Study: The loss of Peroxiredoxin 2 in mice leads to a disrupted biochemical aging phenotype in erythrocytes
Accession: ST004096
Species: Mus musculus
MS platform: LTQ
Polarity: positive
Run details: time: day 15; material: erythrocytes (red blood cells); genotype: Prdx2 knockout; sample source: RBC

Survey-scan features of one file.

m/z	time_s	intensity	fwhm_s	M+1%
675.6	297	1.5e4	3	-
384.3	297	1.4e4	3	-
485.2	297	1.2e4	6	-
674.5	297	1.2e4	5	-
820.1	297	1.2e4	2	-
805.4	298	3.1e4	2	-
444.1	298	2.0e4	3	-
390.3	298	1.9e4	5	-
679.4	298	1.8e4	3	56
436.3	298	1.5e4	6	-
481.1	298	1.3e4	4	-
517.5	298	1.2e4	5	-
689.0	298	1.2e4	3	-
422.1	298	1.2e4	4	-
629.3	298	1.2e4	6	-
601.7	298	1.1e4	3	-
389.1	298	4.3e4	3	-
352.2	298	4.3e4	3	-
412.8	298	3.3e4	3	-
351.2	298	2.6e4	3	-
738.5	298	1.4e4	6	-
482.1	298	1.2e4	6	-
606.3	299	5.0e4	7	-
452.2	299	1.9e4	4	-
948.0	299	1.3e4	3	-
608.4	299	2.6e4	10	-
818.6	299	1.6e4	5	-
410.9	299	5.1e4	7	-
576.2	299	3.2e4	3	-
220.1	300	3.6e4	10	-
505.5	300	3.2e4	3	27
607.3	300	2.6e4	6	-
500.3	300	2.3e4	4	-
521.0	300	1.8e4	5	-
522.2	300	1.7e4	3	-
527.1	300	1.2e4	4	-
311.1	300	6.3e4	2	-
328.1	300	4.2e4	3	-
465.2	300	3.0e4	3	-
464.1	300	2.8e4	4	-
676.3	300	2.8e4	4	70
523.0	300	2.6e4	2	-
410.0	300	2.2e4	4	-
632.4	300	1.5e4	6	-
463.6	301	8.8e4	2	-
447.3	301	3.2e4	2	-
327.2	301	3.1e4	15	-
448.2	301	3.0e4	2	-
466.0	301	2.9e4	3	-
160.3	301	2.8e4	8	-
291.4	301	2.7e4	3	-
469.2	301	2.2e4	2	-
467.0	301	1.6e4	7	-
564.5	301	1.5e4	3	-
565.8	301	1.4e4	1	-
642.2	301	1.3e4	3	-
430.3	301	1.1e4	6	-
643.1	301	1.1e4	4	-
242.2	301	2.8e4	5	-
517.4	301	2.6e4	2	31
511.6	301	1.9e4	5	-
514.0	301	1.3e4	6	-
376.2	301	1.3e4	10	-
808.2	301	1.2e4	4	-
826.7	301	4.3e4	2	-
437.2	301	3.5e4	2	36
828.6	301	1.6e4	3	-
628.4	301	1.6e4	5	-
513.4	301	1.4e4	3	-
621.3	301	1.2e4	4	-
707.5	301	1.1e4	8	-
253.1	302	7.2e4	2	-
502.3	302	1.2e4	8	-
247.3	302	5.7e4	3	-
690.4	302	5.1e4	2	-
477.9	302	2.3e4	3	-
714.7	302	2.1e4	3	-
526.3	302	2.0e4	3	-
541.5	302	1.8e4	10	-
406.1	302	1.3e4	10	-
804.4	302	1.3e4	3	-
243.2	303	7.9e4	2	-
691.2	303	4.2e4	2	-
627.3	303	2.1e4	3	-
113.2	303	1.7e4	10	-
458.2	303	1.7e4	4	-
462.2	303	1.7e4	7	-
572.2	303	1.6e4	6	37
852.3	303	1.2e4	2	-
326.4	303	7.4e4	2	-
165.0	303	6.7e4	48	-
556.2	303	5.0e4	2	-
644.2	303	4.6e4	3	35
484.0	303	3.2e4	3	-
555.3	303	1.3e4	5	-
615.5	303	1.1e4	6	-
605.4	304	6.4e4	2	-
426.1	304	6.4e4	4	-
805.2	304	5.7e4	2	72
561.4	304	5.7e4	2	44
